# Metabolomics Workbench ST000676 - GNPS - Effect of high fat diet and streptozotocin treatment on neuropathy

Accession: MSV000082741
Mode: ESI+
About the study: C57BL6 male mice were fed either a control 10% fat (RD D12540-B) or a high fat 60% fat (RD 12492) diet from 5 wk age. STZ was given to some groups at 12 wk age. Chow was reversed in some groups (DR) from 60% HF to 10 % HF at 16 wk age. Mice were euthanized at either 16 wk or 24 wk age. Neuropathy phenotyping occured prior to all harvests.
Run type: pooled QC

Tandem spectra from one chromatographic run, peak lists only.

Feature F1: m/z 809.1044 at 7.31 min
over 50%: 628.595, 646.611
10 to 50%: 184.074, 264.269, 265.272, 266.277, 616.589, 626.589, 627.591, 629.604, 647.615, 667.574, 668.554, 809.096
up to 10%: 253.270, 615.577, 625.569, 630.589, 644.581, 645.596, 666.965, 790.629

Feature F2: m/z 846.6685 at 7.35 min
over 50%: 788.617
10 to 50%: 184.073, 846.664

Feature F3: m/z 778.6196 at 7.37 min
over 50%: 387.289, 637.554
10 to 50%: 389.304, 392.292
up to 10%: 307.300, 361.271, 390.276, 418.308, 510.296, 760.561

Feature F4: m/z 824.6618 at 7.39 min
over 50%: 806.649, 824.654
10 to 50%: 626.585, 644.596
up to 10%: 262.252, 264.268, 614.588, 628.603, 662.607, 683.588

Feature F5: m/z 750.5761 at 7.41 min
over 50%: 609.562
10 to 50%: 605.552, 607.557, 608.559, 707.495
up to 10%: 164.005, 361.273, 412.255, 587.545, 606.554, 609.514

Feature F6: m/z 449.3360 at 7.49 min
over 50%: 59.064, 449.339
up to 10%: 419.326

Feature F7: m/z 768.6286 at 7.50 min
over 50%: 768.627
10 to 50%: 588.571, 627.539
up to 10%: 236.241, 250.251, 264.270, 341.307, 390.309, 563.532, 576.567, 590.594, 605.552, 606.582, 709.514, 725.505, 766.164

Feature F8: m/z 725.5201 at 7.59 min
over 50%: 665.460
10 to 50%: 553.339, 609.397, 664.457, 725.518
up to 10%: 496.272, 497.267, 552.329, 608.395

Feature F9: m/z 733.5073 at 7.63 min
over 50%: 340.292, 341.294, 733.499
10 to 50%: 71.063, 184.073, 339.291, 342.298, 392.287, 393.299, 394.295, 395.298, 592.560
up to 10%: 309.310, 365.265, 366.265, 367.320, 368.325, 370.332, 464.299, 590.565, 591.564, 715.588

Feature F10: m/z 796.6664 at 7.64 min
over 50%: 778.654, 796.659
10 to 50%: 264.268, 598.584, 616.600
up to 10%: 250.253, 634.612, 655.566, 737.541

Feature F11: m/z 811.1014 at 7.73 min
over 50%: 630.615, 648.626
10 to 50%: 184.074, 264.268, 265.273, 627.589, 629.604, 631.618, 649.630, 751.579
up to 10%: 266.278, 282.279, 618.609, 628.603, 632.623, 647.615, 792.670

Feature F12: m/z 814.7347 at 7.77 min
over 50%: 184.073
10 to 50%: 185.076, 796.678
up to 10%: 125.000, 634.613, 652.623, 812.082

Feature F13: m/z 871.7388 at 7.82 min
over 50%: 813.686, 871.744
10 to 50%: 184.073
up to 10%: 686.617, 766.657, 795.683

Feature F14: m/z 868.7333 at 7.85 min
over 50%: 868.734
10 to 50%: 630.619, 792.671, 810.682
up to 10%: 59.064, 264.268, 612.608, 648.625, 865.957

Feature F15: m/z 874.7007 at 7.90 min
over 50%: 689.644, 816.649
up to 10%: 184.073

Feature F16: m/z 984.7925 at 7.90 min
over 50%: 175.118, 984.794
10 to 50%: 924.630
up to 10%: 689.641, 816.669, 842.704, 924.676

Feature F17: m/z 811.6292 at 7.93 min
over 50%: 793.674
10 to 50%: 264.269, 613.611, 631.622
up to 10%: 265.273, 630.618, 649.633, 752.594

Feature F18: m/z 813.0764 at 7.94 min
over 50%: 184.074, 794.680
10 to 50%: 264.270, 265.273, 632.626
up to 10%: 266.275, 613.611, 614.617, 630.620, 631.622, 650.639, 753.597, 795.678

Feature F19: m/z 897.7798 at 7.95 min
over 50%: 897.773
10 to 50%: 618.516, 619.517, 630.614, 712.634, 792.666, 796.667, 810.688, 837.672, 839.685
up to 10%: 207.997, 219.173, 220.176, 264.266, 616.602, 617.530, 690.672, 785.516, 810.609, 810.658, 837.629, 839.635

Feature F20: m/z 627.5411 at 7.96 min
over 50%: 627.540
10 to 50%: 311.231
up to 10%: 59.064, 131.088, 163.149, 171.121, 185.130, 293.217, 309.232, 313.276, 329.251, 343.231, 353.291, 354.276, 355.281, 356.291, 382.303, 385.263, 550.505, 609.549, 609.569, 610.504

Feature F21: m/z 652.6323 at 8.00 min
over 50%: 634.619, 652.638
10 to 50%: 264.269, 379.285, 381.298, 616.603
up to 10%: 59.062, 252.267, 282.277, 355.285, 407.313, 547.471, 575.507, 604.602

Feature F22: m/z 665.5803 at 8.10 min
over 50%: 665.580
10 to 50%: 341.306, 342.310, 343.309, 344.315, 609.398, 630.549, 648.555
up to 10%: 270.228, 288.238, 289.246, 339.283, 340.294, 362.276, 363.277, 364.287, 365.299, 366.311, 496.269, 497.275, 552.333, 553.337

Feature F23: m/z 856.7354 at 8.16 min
over 50%: 184.073, 780.671, 838.703
10 to 50%: 59.062, 264.269, 618.616, 658.639, 676.644, 796.557, 798.680
up to 10%: 600.613, 636.626, 659.596, 675.645, 694.654, 853.967

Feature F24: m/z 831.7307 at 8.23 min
over 50%: 813.691
10 to 50%: 184.074, 633.628, 650.632, 651.638
up to 10%: 264.268, 265.273, 621.630, 631.618, 632.623, 649.633, 669.651, 811.679

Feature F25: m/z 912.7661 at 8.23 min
over 50%: 912.758
10 to 50%: 811.688
up to 10%: 59.063, 197.081, 252.266, 264.263, 441.293, 630.615, 631.617, 648.633, 649.637, 674.657, 810.661, 810.691, 811.712, 836.667, 836.695, 852.663, 852.705, 854.702, 854.743, 895.677

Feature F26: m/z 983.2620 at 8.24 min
over 50%: 983.254
10 to 50%: 355.070, 371.100
up to 10%: 267.003, 281.046, 281.063, 297.076, 341.014, 342.025, 356.072, 372.105, 415.037, 429.067, 429.095, 430.069, 445.122, 445.150, 446.114, 446.142, 520.131, 521.120, 923.656

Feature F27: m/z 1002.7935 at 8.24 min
over 50%: 175.118, 1002.808
10 to 50%: 925.639, 985.663
up to 10%: 158.089, 838.700, 924.622, 985.730

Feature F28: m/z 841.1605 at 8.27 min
over 50%: 184.074, 841.168
10 to 50%: 822.713
up to 10%: 657.617, 660.644, 781.603, 815.697, 823.679, 823.711

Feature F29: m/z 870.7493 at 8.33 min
over 50%: 184.073, 794.686
10 to 50%: 264.269, 614.624, 632.634, 812.697
up to 10%: 59.064, 650.643, 867.926

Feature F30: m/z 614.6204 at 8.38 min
over 50%: 579.536
10 to 50%: 264.268, 313.274, 341.306
up to 10%: 327.289, 597.543

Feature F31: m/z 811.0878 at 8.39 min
over 50%: 264.267, 419.352, 630.620
10 to 50%: 252.268, 392.294, 420.356, 631.622, 632.630, 648.620, 669.615, 792.674, 793.669, 794.688
up to 10%: 184.072, 282.281, 391.308, 393.302, 421.363, 649.640, 670.620, 792.627, 794.658

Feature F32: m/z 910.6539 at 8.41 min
over 50%: 910.657
10 to 50%: 492.370, 850.647
up to 10%: 264.268, 432.352, 504.375, 552.398, 612.421, 851.592, 852.687, 892.786

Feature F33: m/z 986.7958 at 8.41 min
over 50%: 986.806
10 to 50%: 175.118, 844.676, 926.664
up to 10%: 158.094, 844.714, 845.687, 867.724, 871.700, 871.719, 926.610

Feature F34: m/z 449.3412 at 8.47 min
over 50%: 59.062, 449.337
up to 10%: 428.834

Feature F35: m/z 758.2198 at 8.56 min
over 50%: 758.222
10 to 50%: 281.052, 503.110
up to 10%: 147.065, 184.073, 207.032, 221.085, 266.999, 326.964, 339.292, 341.019, 355.070, 367.324, 392.291, 395.355, 415.036, 429.089, 475.008, 489.047, 519.138, 617.588, 755.807

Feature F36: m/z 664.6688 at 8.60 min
over 50%: 608.387, 646.648, 664.667
10 to 50%: 264.267, 440.207, 495.262, 496.271, 551.329, 552.330
up to 10%: 59.061, 252.265, 282.280, 341.307, 363.286, 383.147, 439.195, 549.478, 607.397, 628.629, 629.536, 647.565, 647.661

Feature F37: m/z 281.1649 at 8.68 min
over 50%: 149.023, 150.026, 151.028
10 to 50%: 207.091, 281.165
up to 10%: 121.031, 122.033, 123.033, 205.086

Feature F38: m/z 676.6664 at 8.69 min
over 50%: 264.268, 658.648
10 to 50%: 641.610, 646.646
up to 10%: 252.272, 280.262, 282.278, 292.297, 310.305, 341.306, 391.321, 412.415, 418.356, 640.640, 659.594, 659.612

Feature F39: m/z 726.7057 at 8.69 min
over 50%: 726.710
10 to 50%: 308.293, 339.289, 685.434
up to 10%: 59.062, 88.113, 336.129, 337.285, 388.263, 395.361, 453.357, 585.533, 611.533, 628.538, 638.638, 650.626, 658.607, 668.652, 683.472, 685.385, 708.606, 709.492

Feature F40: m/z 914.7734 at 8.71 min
over 50%: 914.764
10 to 50%: 856.715
up to 10%: 59.064, 184.073, 618.609, 646.651, 676.648, 694.683, 811.562, 812.707, 821.631, 827.566, 827.714, 832.634, 838.711, 838.745, 854.600, 854.692, 878.686, 879.717, 880.656, 880.707

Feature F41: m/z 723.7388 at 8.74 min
over 50%: 663.457, 706.503
10 to 50%: 495.264, 551.328, 607.392
up to 10%: 59.063, 88.114, 439.331, 664.463, 723.731

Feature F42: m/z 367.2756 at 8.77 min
over 50%: 88.113
10 to 50%: 89.116
up to 10%: 322.314

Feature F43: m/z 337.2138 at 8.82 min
over 50%: 59.063
10 to 50%: 279.103
up to 10%: 208.106, 254.152

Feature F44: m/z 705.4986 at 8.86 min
over 50%: 705.506
up to 10%: 184.073, 327.087, 453.194, 453.209, 453.240, 579.346, 579.369, 670.707

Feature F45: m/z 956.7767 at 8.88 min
over 50%: 898.725
10 to 50%: 956.778
up to 10%: 184.072, 872.712, 873.710

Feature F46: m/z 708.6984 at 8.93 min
over 50%: 409.331, 603.535, 708.693
10 to 50%: 59.063, 411.348, 435.347, 575.502
up to 10%: 265.253, 407.317, 437.364, 632.634, 691.587

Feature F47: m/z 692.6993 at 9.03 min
over 50%: 577.523, 692.701
10 to 50%: 413.268, 414.272
up to 10%: 59.063, 301.145, 302.144, 347.173, 348.183, 403.243, 634.682

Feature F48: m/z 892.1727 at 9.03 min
over 50%: 892.185
up to 10%: 504.335, 504.362, 523.332, 590.457, 591.478, 618.507, 689.648, 708.016, 708.041, 709.611, 833.601, 833.696, 835.645, 856.779, 872.699, 873.717, 874.759, 888.638, 889.338, 889.602, 889.653

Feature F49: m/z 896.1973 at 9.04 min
over 50%: 712.628, 836.623
10 to 50%: 146.982, 690.649, 711.626, 713.637, 835.623, 837.627, 896.198
up to 10%: 184.072, 207.997, 689.642, 691.652, 872.717

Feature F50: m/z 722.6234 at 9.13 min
over 50%: 722.614
10 to 50%: 421.330, 423.345, 603.536, 705.499
up to 10%: 59.063, 102.130, 291.233, 397.278, 398.276, 409.328, 425.366, 549.496, 607.398, 607.531, 607.569, 663.460, 664.656, 687.617, 704.675, 705.646, 720.345

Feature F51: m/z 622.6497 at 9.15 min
over 50%: 622.645
10 to 50%: 268.299, 604.635
up to 10%: 254.286, 286.314, 311.296, 321.202, 338.343, 354.375, 368.392, 454.117, 510.176, 587.568, 590.457, 605.483, 605.595, 605.624

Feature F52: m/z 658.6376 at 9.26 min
over 50%: 640.630
10 to 50%: 360.352, 658.646

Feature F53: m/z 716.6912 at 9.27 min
over 50%: 716.691
10 to 50%: 59.063
up to 10%: 575.541, 601.521, 699.597

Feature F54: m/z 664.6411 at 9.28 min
over 50%: 664.648
10 to 50%: 496.268, 552.332, 608.391
up to 10%: 327.082, 383.140, 384.144, 439.201, 440.213, 495.267, 549.484, 551.332, 607.392, 629.525, 629.553, 646.642, 646.681, 647.565

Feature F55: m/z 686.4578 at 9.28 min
over 50%: 391.283
10 to 50%: 149.024, 279.161
up to 10%: 167.034, 205.086, 261.145, 408.309

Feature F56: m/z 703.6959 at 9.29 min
over 50%: 703.697
10 to 50%: 184.073
up to 10%: 313.278, 314.274, 339.283, 340.292, 365.273, 391.288, 562.520, 605.546

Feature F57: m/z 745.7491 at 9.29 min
over 50%: 604.539
10 to 50%: 88.115, 184.071, 339.289, 354.406, 630.529, 630.552, 647.507, 680.639, 700.578
up to 10%: 88.079, 466.531, 466.560, 474.336, 603.530, 679.615, 685.426, 685.445, 710.524, 727.588, 728.637, 745.760

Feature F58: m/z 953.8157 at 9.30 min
over 50%: 640.627
10 to 50%: 184.074, 205.084, 279.161, 360.362, 622.313, 675.661, 846.539, 895.681, 895.717, 936.692
up to 10%: 59.062, 149.025, 241.195, 675.604, 712.632, 812.776, 836.608, 836.649, 837.667, 923.708, 936.757

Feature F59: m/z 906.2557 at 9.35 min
over 50%: 906.260
10 to 50%: 355.072, 429.090
up to 10%: 147.066, 207.032, 221.084, 266.996, 281.052, 295.111, 341.018, 369.123, 400.982, 415.035, 503.105, 577.129, 717.666, 717.698, 818.823, 847.663, 889.244, 900.761

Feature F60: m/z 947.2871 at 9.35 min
over 50%: 947.286
up to 10%: 59.062, 887.572, 888.717, 895.698, 922.722, 923.715

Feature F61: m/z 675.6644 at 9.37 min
over 50%: 640.630
10 to 50%: 360.353, 675.668

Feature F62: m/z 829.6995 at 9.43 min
over 50%: 829.698
10 to 50%: 811.682
up to 10%: 59.063, 184.073, 264.271, 339.288, 392.383, 392.403, 393.387, 509.454, 631.620, 646.493, 649.633, 649.659, 667.645, 688.634, 742.462, 742.486, 769.536, 770.476, 796.634, 812.695

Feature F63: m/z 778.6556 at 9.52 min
over 50%: 743.620, 778.656
10 to 50%: 221.048, 473.327, 725.612, 761.637
up to 10%: 193.017, 237.044, 461.292, 605.553, 713.583, 731.577, 743.673
